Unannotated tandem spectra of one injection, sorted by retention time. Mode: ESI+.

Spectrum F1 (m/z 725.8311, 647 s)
m/z,RA
81.029,2
87.043,5
99.077,3
117.088,4
157.121,2
175.134,3
186.123,2
233.170,2
305.874,5
325.213,3
363.916,2
389.249,2
467.304,3
496.334,3
505.340,2
583.897,2
679.463,3
685.436,22
686.441,10
706.154,6
706.443,2
706.485,5
706.827,4
723.166,5
723.494,5
723.840,8
724.176,10
725.831,100

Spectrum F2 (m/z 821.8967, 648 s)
m/z,RA
87.043,24
99.079,8
149.099,6
200.119,6
215.149,9
244.161,7
331.211,6
337.107,9
353.885,7
626.394,8
786.527,10
787.049,7
797.562,6
802.530,9
802.884,20
803.221,24
803.558,10
803.895,17
804.209,8
817.270,6
817.636,6
818.257,6
818.867,9
819.726,7
819.841,6
819.901,25
820.242,45
821.887,100

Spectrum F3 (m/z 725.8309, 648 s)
m/z,RA
81.029,2
87.043,5
99.078,3
101.096,3
117.090,4
175.130,3
200.120,3
233.172,2
244.163,3
247.828,3
305.867,2
306.206,2
325.217,2
389.254,3
438.286,2
467.305,3
505.336,3
679.460,4
685.434,13
686.436,6
687.436,2
718.173,2
722.523,2
723.156,4
723.494,4
723.841,10
724.176,12
725.831,100

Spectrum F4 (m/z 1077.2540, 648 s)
m/z,RA
87.042,5
117.088,4
157.098,2
505.330,3
680.474,2
737.480,3
795.545,2
803.385,2
837.584,2
855.569,2
1027.707,2
1047.737,4
1048.226,5
1052.732,2
1053.233,3
1071.895,2
1072.748,2
1073.236,2
1073.304,2
1073.742,12
1074.259,13
1074.567,2
1074.761,11
1075.161,2
1075.272,8
1075.593,2
1075.727,59
1077.249,100

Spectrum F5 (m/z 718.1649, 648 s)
m/z,RA
81.027,22
87.042,29
99.078,33
101.095,30
115.075,34
117.090,38
157.097,21
175.134,30
186.127,26
244.165,24
258.173,21
267.178,25
286.856,25
302.209,21
325.220,29
409.264,36
438.784,24
447.294,33
467.307,24
496.327,21
505.332,24
524.343,32
525.344,26
715.488,82
715.769,22
715.819,100
716.151,97
716.489,49

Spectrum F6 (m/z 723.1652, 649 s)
m/z,RA
87.043,59
99.079,24
117.088,27
175.128,25
186.120,20
215.149,23
267.176,20
273.183,39
305.873,24
306.206,28
409.267,20
438.284,23
447.291,39
467.308,39
496.327,25
496.825,22
505.334,32
525.346,22
525.852,22
563.377,24
603.410,19
621.425,30
679.459,31
685.437,100
719.491,30
721.496,45

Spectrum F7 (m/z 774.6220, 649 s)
m/z,RA
131.034,6
190.970,7
244.165,5
267.185,7
294.958,7
337.091,9
366.137,6
400.259,9
503.322,6
529.025,7
533.351,7
679.456,9
706.174,7
706.628,100
706.806,11
707.573,6
707.639,41
724.821,6
725.824,15
726.165,8
726.346,6
726.509,6
728.630,8
729.306,7
744.823,6
771.504,9
772.005,7
772.551,9

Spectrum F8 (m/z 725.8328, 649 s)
m/z,RA
87.042,3
99.078,3
117.090,5
175.132,4
186.124,2
215.144,2
267.178,3
305.876,2
325.218,3
344.902,2
409.272,2
438.288,2
447.299,3
505.339,2
525.353,2
563.380,2
679.455,2
685.434,11
686.435,6
687.443,2
706.153,2
706.486,2
718.511,2
723.160,4
723.496,5
723.839,8
724.176,13
725.831,100

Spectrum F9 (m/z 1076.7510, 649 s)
m/z,RA
87.043,4
99.075,2
117.088,3
175.132,3
200.122,2
233.172,1
291.216,2
447.293,2
448.295,2
621.416,2
679.461,2
737.504,3
795.548,2
853.578,1
911.617,2
1025.706,1
1047.735,2
1048.234,2
1052.714,2
1053.723,3
1073.224,2
1073.281,3
1073.758,4
1074.065,1
1074.267,9
1074.679,1
1074.775,10
1076.750,100

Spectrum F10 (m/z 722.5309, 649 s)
m/z,RA
87.042,85
117.090,80
157.120,40
175.133,66
186.124,41
233.172,45
305.871,100
337.099,44
380.246,50
389.254,59
409.268,54
438.286,49
447.298,63
467.310,60
496.326,67
496.827,40
505.327,47
525.347,55
621.416,43
679.455,60
685.431,94
686.435,51
719.984,41
720.523,39

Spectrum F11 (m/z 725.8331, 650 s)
m/z,RA
81.028,2
87.042,4
117.090,3
175.133,3
186.122,2
233.173,2
247.828,2
267.174,3
305.872,2
325.217,4
344.905,3
389.254,2
438.287,3
447.294,2
467.312,2
496.328,2
505.332,3
525.353,2
563.374,2
621.416,2
679.460,2
685.436,9
686.437,3
706.146,2
723.506,3
723.846,7
724.177,8
725.832,100

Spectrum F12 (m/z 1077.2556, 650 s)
m/z,RA
81.029,3
87.042,5
117.088,2
227.128,2
389.241,2
447.294,2
563.375,2
621.424,2
679.454,2
737.503,2
795.544,3
796.541,3
853.591,3
969.669,2
1027.709,2
1028.724,2
1048.234,2
1048.715,2
1052.738,2
1053.225,2
1073.249,3
1073.763,4
1074.093,2
1074.270,7
1074.775,11
1075.281,6
1075.734,29
1077.252,100

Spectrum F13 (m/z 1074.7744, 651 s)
m/z,RA
87.045,20
99.078,25
117.091,21
175.133,34
186.124,23
235.166,14
333.726,14
371.239,15
389.254,20
505.343,16
538.316,14
563.370,17
621.419,28
679.466,16
737.516,31
795.537,42
853.584,36
854.604,21
911.642,28
969.666,18
1027.711,17
1053.235,25
1053.714,16
1067.278,15
1071.814,15
1072.290,23
1073.259,26
1074.769,100

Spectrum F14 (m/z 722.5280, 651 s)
m/z,RA
117.090,87
175.134,41
186.123,51
215.143,58
247.828,44
267.178,77
305.867,41
380.247,78
389.259,39
409.263,64
438.286,68
447.295,70
467.312,63
467.811,55
505.334,53
525.354,60
525.853,35
563.372,68
583.894,39
621.417,55
679.454,63
685.432,100
718.506,43
719.501,42

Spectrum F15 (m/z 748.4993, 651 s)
m/z,RA
101.075,4
115.072,7
177.116,7
389.254,5
389.425,5
451.268,6
489.309,4
619.402,5
693.554,4
701.467,5
719.524,4
725.130,9
725.498,46
725.623,5
725.829,84
726.167,100
726.495,17
726.842,7
727.165,5
744.496,9
744.848,19
745.469,9
745.514,19
745.581,5
745.625,7
746.426,5
746.540,10
748.490,9

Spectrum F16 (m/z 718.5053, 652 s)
m/z,RA
87.042,57
117.090,100
157.121,37
175.134,54
186.125,49
215.144,42
248.163,41
267.176,63
306.203,34
313.197,41
325.215,42
331.209,36
371.239,38
380.246,38
389.257,57
409.265,60
438.282,71
447.285,69
467.306,53
496.331,90
505.326,52
525.354,39
554.377,69
554.873,34
563.372,69
621.415,44
679.464,73
715.476,35

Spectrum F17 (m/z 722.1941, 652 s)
m/z,RA
87.042,59
99.080,66
101.094,39
117.089,79
157.106,39
175.134,49
233.172,49
244.166,50
247.827,42
286.861,40
325.220,51
380.249,48
383.261,49
389.246,85
409.267,71
438.288,55
447.294,77
467.308,100
467.809,78
496.330,71
525.348,54
525.852,50
554.369,52
563.389,48
621.417,56
679.458,85
685.439,74
718.505,40

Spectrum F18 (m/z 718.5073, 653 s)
m/z,RA
81.031,39
87.044,36
99.079,72
101.092,50
117.090,62
175.133,100
186.125,74
233.174,63
244.164,39
247.828,96
267.176,49
273.187,36
325.218,41
331.217,49
389.249,69
409.268,37
438.289,94
438.792,52
447.289,67
467.311,51
496.328,38
496.834,38
505.333,50
525.347,43
554.385,36
563.378,62
621.423,67
679.467,59

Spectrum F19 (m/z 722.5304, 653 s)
m/z,RA
81.029,42
99.079,31
117.090,80
157.121,39
175.131,40
215.146,55
233.170,34
244.164,40
267.175,40
305.875,55
331.228,33
344.899,41
380.252,30
389.249,60
409.269,72
438.288,100
438.783,29
447.294,62
467.314,62
496.327,50
505.338,65
525.352,33
525.847,33
563.377,51
621.424,44
679.462,62
685.438,68
722.529,29

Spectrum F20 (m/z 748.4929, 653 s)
m/z,RA
117.090,11
291.804,5
337.244,7
342.096,5
416.247,5
445.268,6
615.582,13
706.497,5
720.753,5
725.146,5
725.415,10
725.497,72
725.829,100
725.995,4
726.166,57
726.309,5
726.500,43
726.843,19
741.908,5
744.493,7
744.826,8
745.174,21
745.512,22
745.855,9
746.023,5
746.146,4
746.180,6
748.486,26

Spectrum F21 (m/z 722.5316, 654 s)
m/z,RA
87.042,45
99.080,52
117.089,100
175.133,56
186.123,65
215.143,42
244.165,44
267.177,45
273.188,45
305.874,75
325.219,53
363.917,54
380.246,53
383.265,51
389.256,42
409.264,43
438.288,46
447.292,96
467.307,60
467.809,71
496.326,75
505.338,70
525.350,86
563.378,52
621.414,67
679.464,93
680.462,48
685.434,75

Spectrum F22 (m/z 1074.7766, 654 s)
m/z,RA
87.042,8
99.081,9
101.095,9
117.090,18
157.105,12
175.130,13
186.121,7
233.174,11
447.299,10
505.329,8
506.332,7
564.378,9
619.402,10
621.425,22
622.411,9
622.453,7
679.451,17
679.499,7
737.498,13
738.506,10
795.545,17
796.570,9
853.572,16
911.629,21
969.660,12
1072.300,12
1073.235,7
1074.777,100

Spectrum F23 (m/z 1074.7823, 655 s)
m/z,RA
99.081,9
115.073,9
117.091,15
157.124,10
186.124,34
389.255,21
447.313,9
505.329,23
562.365,10
563.388,20
621.420,36
679.464,14
725.479,9
737.493,29
738.498,16
795.539,17
796.550,17
853.586,41
854.575,18
911.629,17
912.594,10
969.664,9
970.679,16
1027.733,10
1072.292,13
1072.811,24
1073.250,17
1074.782,100

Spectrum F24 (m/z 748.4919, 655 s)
m/z,RA
101.072,3
319.880,5
459.794,3
551.341,4
615.581,4
703.489,4
724.816,5
725.500,57
725.754,4
725.831,100
726.075,3
726.167,57
726.266,5
726.506,37
726.838,10
733.155,4
742.529,4
744.497,15
744.843,19
745.177,29
745.431,7
745.490,4
745.533,9
745.852,10
746.184,5
746.415,3
746.557,5
746.606,3

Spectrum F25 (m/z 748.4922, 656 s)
m/z,RA
94.064,5
157.070,4
210.128,5
283.265,4
337.108,6
365.135,6
387.229,5
554.365,4
615.578,11
697.362,4
725.412,5
725.502,100
725.766,4
725.830,98
726.173,55
726.506,50
726.829,19
727.172,8
727.516,4
727.851,6
744.504,10
744.831,24
745.169,27
745.393,4
745.509,15
745.616,4
745.855,5
748.497,6

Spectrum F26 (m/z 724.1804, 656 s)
m/z,RA
99.080,26
117.089,40
157.122,23
175.134,29
186.123,20
233.174,27
244.166,25
247.829,20
267.176,23
305.870,24
325.217,22
331.226,19
383.261,19
438.286,22
447.291,35
467.312,35
496.330,21
505.337,27
554.374,26
563.377,32
621.417,25
679.460,37
680.462,20
685.434,35
718.172,22
718.505,28
718.840,20
724.181,100

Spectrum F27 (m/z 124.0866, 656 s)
m/z,RA
83.062,5
124.085,100

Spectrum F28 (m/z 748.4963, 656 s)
m/z,RA
87.042,6
115.072,3
131.036,4
226.950,3
320.174,3
337.104,4
447.290,3
570.722,3
612.755,4
615.568,5
725.499,86
725.834,100
726.166,61
726.505,26
726.836,13
727.035,3
727.168,6
727.496,4
744.502,10
744.832,15
745.163,20
745.493,10
745.531,11
745.829,8
746.004,3
746.494,5
746.834,3
748.488,7

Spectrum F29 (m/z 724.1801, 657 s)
m/z,RA
87.043,15
99.079,21
101.095,17
117.090,33
175.132,20
186.122,20
233.173,15
244.166,24
247.830,14
267.177,26
305.871,24
306.206,15
325.219,23
363.914,20
389.251,18
409.266,16
438.289,19
447.292,19
496.329,17
505.337,19
525.351,18
563.376,17
621.419,24
679.459,26
685.437,24
718.169,16
718.510,17
724.182,100

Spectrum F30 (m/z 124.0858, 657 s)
m/z,RA
81.070,1
83.060,3
121.963,1
124.086,100

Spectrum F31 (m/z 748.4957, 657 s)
m/z,RA
87.043,4
233.149,3
307.702,3
325.229,3
365.134,3
554.363,4
566.896,4
615.594,4
720.937,3
725.494,100
725.606,3
725.667,5
725.828,94
726.169,78
726.501,43
726.834,13
727.055,4
727.164,5
744.497,15
744.773,4
744.834,26
745.156,22
745.435,7
745.500,17
745.845,4
746.164,3
746.520,4
748.491,5

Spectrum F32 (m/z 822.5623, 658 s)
m/z,RA
87.043,5
157.123,3
175.134,3
207.143,3
215.136,5
331.228,4
409.266,3
447.287,5
467.312,4
487.320,3
497.336,3
554.386,4
583.394,3
615.603,5
679.465,3
685.442,3
725.492,6
725.851,4
802.888,4
803.219,4
818.924,3
819.593,5
819.921,5
820.228,4
820.581,14
820.919,16
821.049,3
822.566,100

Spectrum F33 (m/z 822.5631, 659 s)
m/z,RA
115.073,3
117.090,5
233.172,3
447.299,5
467.321,3
467.807,3
496.834,3
505.350,7
525.352,3
525.848,3
554.372,5
583.398,4
621.424,4
641.435,4
679.461,4
726.169,4
785.524,3
802.886,5
818.587,3
819.628,3
819.673,3
819.909,3
820.248,4
820.578,14
820.838,3
820.911,16
821.048,4
822.571,100

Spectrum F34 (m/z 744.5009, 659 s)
m/z,RA
87.044,18
157.119,8
200.120,5
226.949,5
229.146,7
233.173,5
244.172,5
258.161,4
362.938,5
387.234,6
408.265,5
443.781,5
467.309,5
603.407,5
725.165,7
725.500,82
725.831,100
726.164,73
726.498,23
726.848,20
741.460,7
741.502,5
741.593,6
742.513,18
742.839,15
742.988,5
744.499,71

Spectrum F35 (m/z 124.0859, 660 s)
m/z,RA
81.946,1
83.061,4
124.086,100

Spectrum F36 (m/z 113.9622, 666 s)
m/z,RA
83.083,1
85.990,1
89.949,3
90.000,2
90.946,41
92.949,1
99.005,2
100.007,3
100.942,8
107.012,1
108.010,2
108.956,14
112.017,1
113.962,100

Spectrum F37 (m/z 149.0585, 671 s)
m/z,RA
77.036,3
88.905,2
90.947,3
95.050,2
105.032,26
106.033,2
113.961,5
117.974,2
124.968,2
125.984,2
136.931,3
140.951,11
141.951,2
144.981,9
145.042,2
145.983,2
149.058,100

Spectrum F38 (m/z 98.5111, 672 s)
m/z,RA
74.953,3
77.997,9
78.998,4
80.973,4
87.003,100
88.003,7
95.011,9
96.008,84
97.008,11

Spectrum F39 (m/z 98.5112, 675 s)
m/z,RA
82.989,5
86.977,6
87.003,100
89.962,7
91.932,6
91.952,5
96.008,95
97.009,12

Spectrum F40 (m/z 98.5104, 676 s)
m/z,RA
77.998,27
78.997,4
83.998,5
86.003,5
87.003,77
90.947,17
96.008,100
96.047,3
97.009,9

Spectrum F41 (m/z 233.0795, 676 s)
m/z,RA
103.952,6
105.014,4
113.964,8
115.073,4
118.919,5
131.977,6
152.903,13
154.988,5
168.994,6
170.915,24
171.923,7
178.990,5
188.925,30
190.965,11
191.902,4
192.936,4
193.930,15
197.011,11
205.018,4
206.939,7
209.054,7
210.072,9
211.942,58
215.021,8
221.002,5
227.975,5
229.949,7
233.077,100

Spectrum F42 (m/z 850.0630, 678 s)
m/z,RA
149.021,4
163.074,3
174.000,4
175.993,4
230.923,4
246.927,6
248.912,3
267.009,5
317.939,3
320.916,5
401.927,4
451.952,4
543.962,4
563.957,5
568.872,4
635.972,7
636.166,3
655.354,5
675.976,8
686.266,4
697.653,5
722.078,3
753.466,4
758.537,3
804.232,4
805.806,3
808.001,100
808.999,17

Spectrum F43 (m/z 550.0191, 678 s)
m/z,RA
97.985,6
115.957,21
133.968,13
202.960,5
247.906,4
248.913,6
250.910,4
271.943,5
302.965,5
337.102,6
434.722,4
451.463,4
459.786,4
469.070,4
478.750,4
503.932,6
505.799,4
518.011,4
524.790,7
525.993,4
526.994,100
527.485,15
527.993,10
528.502,6
532.539,4
536.991,8
538.004,6
538.494,4

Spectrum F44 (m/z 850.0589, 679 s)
m/z,RA
149.061,4
175.987,6
245.939,7
246.924,5
248.919,6
256.965,5
359.952,4
410.951,5
432.907,4
436.972,4
521.949,4
543.952,7
563.963,7
567.741,4
655.981,5
657.678,4
674.188,4
675.972,8
681.155,4
693.986,4
695.087,4
719.440,4
723.674,4
760.587,5
808.000,100
808.902,4
808.996,13
810.013,4

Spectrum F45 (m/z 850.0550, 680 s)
m/z,RA
175.986,3
228.906,3
244.918,4
246.916,4
247.929,6
266.004,3
351.319,3
360.932,3
381.948,3
441.937,3
523.964,4
543.954,7
620.575,4
623.787,5
655.960,3
675.987,8
732.066,3
742.557,4
747.881,3
764.251,5
786.554,3
803.552,5
807.495,4
807.847,4
807.999,100
809.000,17
812.068,3
850.045,27

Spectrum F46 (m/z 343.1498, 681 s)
m/z,RA
105.032,18
109.028,4
113.017,3
123.079,3
149.055,3
159.976,3
163.074,100
164.076,13
177.170,4
234.910,2
249.904,2
250.876,3
257.103,3
273.887,3
279.860,3
284.866,3
286.905,2
289.213,3
293.874,3
314.362,2
318.897,2
319.201,2
319.852,3
323.365,4
324.398,2
336.865,2

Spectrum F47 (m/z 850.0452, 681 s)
m/z,RA
105.033,4
128.952,4
226.958,4
242.929,4
246.915,7
247.934,4
277.977,4
299.931,5
305.919,6
318.921,4
451.948,6
471.963,5
522.701,6
563.968,6
592.946,4
655.958,7
675.991,13
712.080,4
756.109,4
766.570,4
768.607,8
787.195,7
807.665,5
807.893,7
808.002,100
808.998,15
809.099,4
850.044,28

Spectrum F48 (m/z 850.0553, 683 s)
m/z,RA
140.070,4
166.955,4
192.958,5
227.925,5
236.962,6
245.930,10
319.934,12
338.952,4
451.952,11
503.951,4
518.868,5
543.920,5
543.969,6
624.801,5
628.970,4
632.891,6
655.978,10
675.986,10
679.221,4
695.982,4
770.452,4
790.950,4
807.886,7
808.001,100
808.088,5
809.005,14
809.982,12
850.047,19

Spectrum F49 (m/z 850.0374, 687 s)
m/z,RA
175.989,5
186.001,4
234.969,10
245.913,10
247.931,9
256.972,5
275.916,4
339.942,4
344.939,6
357.947,5
359.951,8
391.931,5
435.076,4
543.952,6
548.744,5
563.968,6
656.006,7
658.856,6
675.903,5
675.996,12
762.462,5
807.722,7
807.921,9
808.001,100
808.137,7
808.993,17
810.016,5
850.044,17

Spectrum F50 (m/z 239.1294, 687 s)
m/z,RA
105.033,33
106.035,13
107.039,7
111.117,8
117.078,7
117.093,5
140.997,7
154.917,6
160.940,4
163.074,100
164.078,16
167.983,9
170.913,12
171.916,14
178.950,25
187.934,8
188.927,31
192.917,5
193.929,17
198.913,9
203.173,7
205.920,5
211.932,11
214.923,5
215.913,5
224.926,6
233.946,6
234.911,6

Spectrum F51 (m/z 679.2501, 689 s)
m/z,RA
163.064,9
337.103,85
338.893,5
342.758,7
360.944,9
365.097,6
365.135,100
366.097,5
366.133,33
384.795,9
430.883,5
437.749,7
464.768,9
467.024,7
482.922,6
488.967,13
498.718,8
556.713,6
635.527,5

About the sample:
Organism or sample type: Homo sapiens
Mass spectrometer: maXis
This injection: material: feces
Title: Danone fermentation study
